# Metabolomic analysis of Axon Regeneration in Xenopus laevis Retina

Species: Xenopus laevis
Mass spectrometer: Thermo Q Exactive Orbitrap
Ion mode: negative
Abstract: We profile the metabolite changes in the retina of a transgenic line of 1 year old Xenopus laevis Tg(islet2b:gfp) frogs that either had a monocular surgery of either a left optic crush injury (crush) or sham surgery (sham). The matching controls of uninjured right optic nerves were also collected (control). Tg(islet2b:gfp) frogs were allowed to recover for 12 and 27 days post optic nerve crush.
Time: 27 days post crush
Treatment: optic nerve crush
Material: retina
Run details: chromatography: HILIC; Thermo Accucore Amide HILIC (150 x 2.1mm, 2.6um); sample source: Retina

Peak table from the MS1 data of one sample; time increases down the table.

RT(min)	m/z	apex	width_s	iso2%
4.50	174.9553	1.6e4	4	-
4.50	182.8960	1.4e4	4	-
4.50	445.6754	1.3e4	13	-
4.50	165.8357	1.3e4	4	-
4.50	471.7097	1.3e4	13	-
4.50	157.8717	1.2e4	5	-
4.50	225.7955	1.2e4	4	-
4.50	199.7995	1.2e4	14	-
4.50	146.9377	1.1e4	5	-
4.50	497.7264	1.0e4	13	-
4.50	499.7233	9.7e3	21	-
4.50	126.8800	9.4e3	8	-
4.50	218.8169	8.1e3	4	-
4.50	204.9436	7.5e3	8	-
4.50	181.8992	7.4e3	4	-
4.50	253.8270	7.1e3	4	-
4.50	256.8221	7.0e3	8	-
4.50	142.8957	6.9e3	4	-
4.50	235.9260	6.8e3	9	-
4.50	220.8139	6.7e3	6	-
4.50	145.9407	6.3e3	5	-
4.50	501.7205	5.9e3	9	-
4.50	157.8622	5.9e3	6	-
4.50	192.9284	5.7e3	6	-
4.50	452.6798	5.5e3	19	-
4.50	128.8770	5.5e3	5	-
4.50	191.8545	5.3e3	4	-
4.50	215.8682	5.2e3	8	-
4.50	211.8304	5.1e3	8	-
4.50	435.6920	4.7e3	3	-
4.50	495.7291	4.6e3	17	-
4.50	164.8385	4.3e3	5	-
4.50	231.9315	4.3e3	10	-
4.50	224.0771	4.2e3	5	-
4.50	249.9419	4.0e3	10	-
4.50	503.7174	4.0e3	5	-
4.50	185.8650	3.7e3	10	-
4.50	184.8859	3.5e3	12	-
4.50	258.9159	3.2e3	10	-
4.50	141.8670	3.1e3	12	-
4.50	127.8687	3.0e3	6	-
4.50	181.8381	2.8e3	10	-
4.50	332.9222	2.8e3	16	-
4.50	213.9821	2.6e3	7	-
4.50	184.0740	2.4e3	5	-
4.50	434.5794	2.4e3	30	-
4.50	213.8024	2.3e3	14	-
4.50	227.7934	2.2e3	19	-
4.55	219.8550	3.6e4	5	-
4.55	166.8323	2.7e4	4	-
4.55	128.9585	1.7e4	3	-
4.55	197.8119	1.5e4	14	-
4.55	138.8591	1.5e4	8	-
4.55	171.8702	1.2e4	8	-
4.55	316.9481	8.9e3	6	-
4.55	265.8511	8.3e3	8	-
4.55	161.8490	7.3e3	8	-
4.55	174.0451	4.9e3	7	-
4.55	118.9296	3.7e3	9	-
4.55	264.9346	3.4e3	9	-
4.55	248.8871	3.3e3	14	-
4.55	452.9230	3.0e3	10	-
4.55	196.9465	2.9e3	6	-
4.55	237.8613	2.9e3	9	-
4.55	108.9008	2.8e3	7	-
4.55	217.8597	2.7e3	6	-
4.55	116.0028	2.5e3	10	-
4.55	87.7098	2.4e3	18	-
4.55	176.0421	2.4e3	10	-
4.57	443.6784	3.6e4	13	-
4.57	159.8443	3.5e4	4	-
4.57	172.8671	2.8e4	8	-
4.57	180.9724	2.5e4	4	-
4.57	248.9605	1.8e4	4	-
4.57	179.9021	1.8e4	8	-
4.57	169.8732	1.6e4	4	-
4.57	102.9556	1.2e4	3	-
4.57	179.8412	1.1e4	8	-
4.57	92.9268	1.0e4	5	-
4.57	107.9927	7.2e3	8	-
4.57	197.8142	7.0e3	12	-
4.57	164.9265	6.5e3	3	-
4.57	137.0082	5.7e3	8	-
4.57	104.9527	4.8e3	7	-
4.57	384.9358	4.7e3	8	-
4.57	454.6767	4.6e3	14	-
4.57	164.8388	4.1e3	4	-
4.57	267.8481	3.8e3	10	-
4.57	261.8133	3.8e3	9	-
4.57	447.6725	2.9e3	12	-
4.57	154.8976	2.9e3	8	-
4.57	165.8432	2.4e3	9	-
4.57	242.9434	2.4e3	18	-
4.57	260.8160	2.3e3	8	-
4.57	173.8673	2.2e3	13	-
4.58	166.8328	1.5e4	5	-
4.62	160.8384	6.2e3	9	-
4.62	157.8716	5.4e3	6	-
4.62	135.9699	3.2e3	6	-
4.62	173.0843	3.0e3	8	-
4.64	82.9706	4.3e4	4	-
4.64	411.6531	2.0e4	9	-
4.64	413.6501	2.0e4	14	-
4.64	469.7126	1.6e4	19	-
4.64	467.7155	1.6e4	14	-
4.64	92.0058	1.5e4	4	-
4.64	415.6471	1.3e4	14	-
4.64	195.8056	1.3e4	13	-
4.64	92.9267	1.1e4	5	-
4.64	102.9556	1.1e4	4	-
4.64	195.8160	9.1e3	8	-
4.64	94.9238	7.2e3	5	-
4.64	409.6561	7.0e3	9	-
4.64	465.7187	5.1e3	19	-
4.64	179.8413	4.5e3	4	-
4.64	473.7066	4.0e3	5	-
4.64	416.6084	3.6e3	5	-
4.64	456.6738	3.5e3	29	-
4.64	418.6055	3.3e3	13	-
4.64	450.6829	2.6e3	19	-
4.65	158.8458	3.3e4	9	-
4.65	417.6441	5.2e3	14	-
4.65	104.9526	4.9e3	4	-
4.72	221.8000	2.5e3	6	-
4.74	180.8989	1.6e4	3	-
4.76	159.8443	2.1e4	10	-
4.76	190.9278	1.7e4	5	-
4.76	179.9020	7.7e3	8	-
4.76	126.8799	5.1e3	13	-
4.76	204.9436	3.2e3	8	-
4.76	174.8642	2.9e3	14	-
4.76	420.6026	2.3e3	25	-
4.78	82.9706	4.0e4	4	-
4.78	102.9556	1.2e4	3	-
4.78	105.0181	6.3e3	4	-
4.79	92.0058	1.5e4	7	-
4.79	92.9268	1.3e4	8	-
4.79	180.9723	1.2e4	6	-
4.79	94.9238	9.6e3	7	-
4.79	96.9589	3.6e3	9	-
4.81	93.0067	5.8e3	9	-
4.81	104.9527	5.2e3	7	-
4.81	80.9730	3.6e3	8	-
4.83	134.8638	2.6e4	5	-
4.83	196.8108	1.4e4	5	-
4.83	248.9605	1.4e4	6	-
4.83	136.9088	3.6e3	18	-
4.83	238.9315	2.7e3	12	-
4.83	196.9464	2.2e3	9	-
4.83	127.0002	2.2e3	6	-
4.83	119.9459	2.2e3	13	-
4.83	129.9747	2.2e3	13	-
4.85	82.9706	4.4e4	4	-
4.85	158.8458	3.7e4	4	-
4.85	170.8701	2.9e4	12	-
4.85	190.9279	2.7e4	4	-
4.85	180.8990	2.2e4	7	-
4.85	172.8671	1.6e4	9	-
4.85	102.9556	1.5e4	5	-
4.85	162.8402	1.5e4	6	-
4.85	169.8732	1.1e4	13	-
4.85	105.0181	9.8e3	6	-
4.85	174.9554	9.5e3	14	-
4.85	128.9585	8.8e3	9	-
4.85	137.0081	6.7e3	6	-
4.85	316.9480	6.3e3	5	-
4.85	170.9435	4.8e3	14	-
4.85	265.8511	4.7e3	5	-
4.85	164.8388	4.5e3	7	-
4.85	238.8581	3.3e3	7	-
4.85	247.8901	3.0e3	30	-
4.85	192.9283	2.9e3	7	-
4.85	267.8481	2.7e3	5	-
4.85	789.4027	2.6e3	19	-
4.85	178.9036	2.6e3	10	-
4.85	220.7974	2.5e3	16	-
4.85	244.0957	2.4e3	10	-
4.85	188.9325	2.3e3	9	-
4.85	218.8003	2.3e3	13	-
4.85	96.9209	2.3e3	7	-
4.85	172.9405	2.2e3	4	-
4.90	132.8668	2.6e4	9	-
4.90	193.8150	2.1e4	8	-
4.90	150.8857	3.0e3	18	-
4.97	92.9268	1.2e4	4	-
4.97	104.9527	3.7e3	4	-
4.98	190.9279	2.0e4	4	-
4.98	180.9724	2.0e4	4	-
4.98	248.9605	1.5e4	4	-
4.98	259.8164	1.2e4	3	-
4.98	189.9310	8.2e3	5	-
4.98	128.9585	8.1e3	4	-
4.98	316.9481	7.2e3	4	-
4.98	137.0082	4.7e3	8	-
4.98	204.9437	3.5e3	8	-
4.98	164.8388	3.4e3	4	-
4.98	119.9459	2.9e3	8	-
4.98	152.8828	2.8e3	7	-
5.05	158.9902	1.1e4	5	-
5.12	92.9268	1.4e4	4	-
5.12	128.9585	1.1e4	5	-
5.12	94.9238	7.8e3	9	-
5.12	108.9007	4.2e3	5	-
5.12	150.8857	2.8e3	7	-
5.12	160.8373	2.2e3	15	-
5.16	164.8355	3.6e4	6	-
5.18	82.9706	3.2e4	7	-
5.18	158.8458	3.0e4	3	-
5.18	170.8701	2.9e4	6	-
5.18	132.8668	2.8e4	4	-
5.18	190.9279	2.7e4	4	-
5.18	118.9296	2.5e4	7	-
5.18	180.9724	2.4e4	5	-
5.18	180.8990	2.2e4	4	-
5.18	172.8671	1.8e4	4	-
5.18	248.9605	1.4e4	5	-
5.18	189.9310	1.1e4	4	-
5.18	110.8979	9.8e3	6	-
5.18	120.9267	8.9e3	7	-
5.18	136.8621	8.9e3	4	-
5.18	196.9464	7.7e3	7	-
5.18	219.8550	7.7e3	4	-
5.18	137.0081	7.5e3	6	-
5.18	221.8521	7.4e3	6	-
5.18	218.0931	6.5e3	6	-
5.18	170.9434	5.7e3	4	-
5.18	136.9088	5.4e3	4	-
5.18	316.9481	5.1e3	5	-
5.18	126.8799	5.0e3	4	-
5.18	186.9176	5.0e3	8	-
5.18	146.9377	4.8e3	4	-
5.18	204.9436	4.4e3	7	-
5.18	165.8357	4.1e3	4	-
5.18	128.8770	3.8e3	5	-
5.18	258.9159	3.5e3	10	-
5.18	123.9010	3.2e3	9	-
5.18	166.8598	2.9e3	5	-
5.18	176.8886	2.6e3	10	-
5.18	168.8747	2.5e3	8	-
5.18	127.0002	2.5e3	5	-
5.18	202.8916	2.4e3	8	-
5.18	168.8567	2.4e3	5	-
5.18	178.8858	2.4e3	6	-
5.18	172.9405	2.3e3	9	-
5.23	132.8668	1.8e4	3	-
5.23	134.8638	1.2e4	5	-
5.23	105.0181	6.7e3	8	-
5.23	212.9205	3.7e3	6	-
5.23	130.9566	3.2e3	10	-
5.39	190.9278	1.3e4	5	-
5.42	255.8221	5.3e3	6	-
5.42	105.0181	3.6e3	6	-
5.42	201.8016	2.4e3	6	-
5.44	172.0873	3.2e4	15	-
5.44	132.8668	2.8e4	4	-
5.44	180.9723	2.4e4	5	-
5.44	197.8074	2.1e4	4	-
5.44	158.8459	2.0e4	4	-
5.44	195.8103	1.8e4	4	-
5.44	118.9296	1.8e4	4	-
5.44	134.8639	1.7e4	8	-
5.44	180.8990	1.4e4	5	-
5.44	166.8324	1.4e4	4	-
5.44	172.8671	1.3e4	8	-
5.44	134.8650	1.1e4	4	-
5.44	199.8045	1.1e4	6	-
5.44	102.9556	9.1e3	4	-
5.44	108.9008	8.8e3	5	-
5.44	136.8621	8.7e3	4	-
5.44	189.9309	6.3e3	8	-
5.44	110.8979	5.7e3	8	-
5.44	257.8192	5.2e3	7	-
5.44	120.9267	5.1e3	14	-
5.44	174.9554	4.6e3	9	-
5.44	182.8960	4.4e3	8	-
5.44	187.8604	4.3e3	4	-
5.44	159.8443	3.7e3	6	-
5.44	179.9021	3.5e3	9	-
5.44	136.8609	3.4e3	6	-
5.49	102.9556	1.8e4	5	-
5.49	92.0058	1.4e4	4	-
5.49	92.9268	9.1e3	5	-
5.49	82.9529	7.3e3	5	-
5.49	94.9238	5.3e3	14	-
5.49	93.0067	4.3e3	15	-
5.53	180.9724	3.7e4	4	-
5.53	128.9585	3.3e4	5	-
5.53	221.0526	2.1e4	3	-
5.53	248.9605	2.1e4	4	-
5.53	196.9465	1.1e4	8	-
5.53	316.9481	9.9e3	4	-
5.53	170.9435	8.7e3	5	-
5.53	223.0497	7.9e3	7	-
5.53	104.9527	6.9e3	7	-
5.53	264.9346	5.9e3	5	-
5.53	186.9176	3.7e3	17	-
5.53	254.9057	3.4e3	6	-
5.53	160.9146	3.3e3	8	-
5.54	170.8701	2.3e4	3	-
5.54	204.9437	5.5e3	10	-
5.54	248.8870	4.2e3	14	-
5.54	126.8800	4.2e3	6	-
5.54	123.9010	3.4e3	8	-
5.54	181.9654	2.8e3	7	-
5.54	174.8642	2.5e3	15	-
5.54	162.9117	2.3e3	14	-
5.54	185.0756	2.3e3	8	-
5.60	80.9736	4.7e4	4	-
5.60	102.9556	2.1e4	4	-
5.60	82.9706	1.7e4	4	-
5.67	248.9604	4.1e4	4	-
5.67	124.0063	3.4e4	4	-
5.67	162.8382	3.3e4	4	-
5.67	221.0526	3.2e4	4	-
5.67	128.9585	3.1e4	4	-
5.67	231.0815	2.7e4	4	-
5.67	238.9315	1.8e4	4	-
5.67	316.9480	1.8e4	4	-
5.67	190.9279	1.7e4	4	-
5.67	170.9434	1.7e4	4	-
5.67	164.8353	1.2e4	4	-
5.67	170.8701	1.2e4	4	-
5.67	196.9465	1.1e4	4	-
5.67	127.0002	1.1e4	4	-
5.67	264.9346	1.0e4	4	-
5.67	223.0497	1.0e4	4	-
5.67	134.8639	9.8e3	4	-
5.67	191.9942	9.0e3	4	-
5.67	104.9526	8.8e3	3	-
5.67	258.9159	8.5e3	5	-
5.67	92.0058	7.9e3	5	-
5.67	185.0756	7.1e3	10	-
5.67	384.9356	7.0e3	4	-
5.67	137.0081	7.0e3	14	-
5.67	172.8671	7.0e3	4	-
5.67	299.0693	6.5e3	4	-
5.67	332.9221	6.1e3	4	-
5.67	113.9878	6.0e3	4	-
5.67	189.9310	6.0e3	10	-
5.67	215.0324	5.9e3	9	-
5.67	306.9193	5.5e3	4	-
5.67	225.0613	5.5e3	10	-
5.67	326.9035	5.0e3	10	-
5.67	194.9881	4.7e3	4	-
5.67	228.9026	4.5e3	4	-
5.67	134.8650	4.3e3	10	-
5.67	374.9067	4.2e3	9	-
5.67	322.8932	4.0e3	10	-
5.67	160.9146	3.9e3	4	-
5.67	254.9057	3.9e3	10	-
5.67	174.9553	3.7e3	13	-
5.67	129.9747	3.6e3	5	-
5.67	181.9654	3.5e3	4	-
5.67	330.9639	3.4e3	4	-
5.67	259.9823	3.2e3	5	-
5.67	262.9763	3.2e3	4	-
5.67	400.9094	2.8e3	3	-
5.67	316.8746	2.6e3	9	-
5.67	119.0339	2.6e3	17	-
5.67	114.9887	2.2e3	8	-
5.68	789.4008	2.2e3	6	-
5.75	248.9604	3.1e4	4	-
5.75	128.9585	2.2e4	4	-
5.75	124.0063	1.9e4	4	-
5.75	170.9435	1.4e4	5	-
5.75	196.9464	8.8e3	5	-
5.75	258.9160	6.6e3	7	-
5.75	113.9878	5.2e3	5	-
5.87	248.9604	4.5e4	4	-
5.87	128.9585	2.6e4	4	-
5.87	124.0063	2.1e4	4	-
5.87	221.0526	2.0e4	4	-
5.87	316.9480	1.9e4	4	-
5.87	238.9316	1.7e4	4	-
5.87	190.9279	1.1e4	4	-
5.87	264.9346	1.0e4	4	-
5.87	102.9556	9.5e3	4	-
5.87	196.9465	9.2e3	4	-
5.87	191.9942	7.0e3	10	-
5.87	262.9762	5.4e3	12	-
5.87	330.9638	3.9e3	9	-
5.93	105.0181	5.7e3	9	-
5.93	254.9057	4.6e3	12	-
5.93	181.9757	2.6e3	10	-
5.93	400.9094	2.6e3	12	-
5.93	452.9232	2.2e3	10	-
5.98	162.8382	2.4e4	5	-
5.98	160.8412	2.3e4	6	-
5.98	170.9435	1.8e4	4	-
5.98	221.0526	1.5e4	6	-
5.98	231.0815	1.5e4	6	-
5.98	190.9279	1.4e4	5	-
5.98	102.9556	1.2e4	4	-
5.98	127.0002	1.2e4	10	-
5.98	170.8701	9.3e3	6	-
5.98	164.8353	8.3e3	6	-
5.98	306.9193	7.8e3	7	-
5.98	384.9356	7.2e3	6	-
5.98	172.9405	6.8e3	13	-
5.98	189.9309	6.2e3	9	-
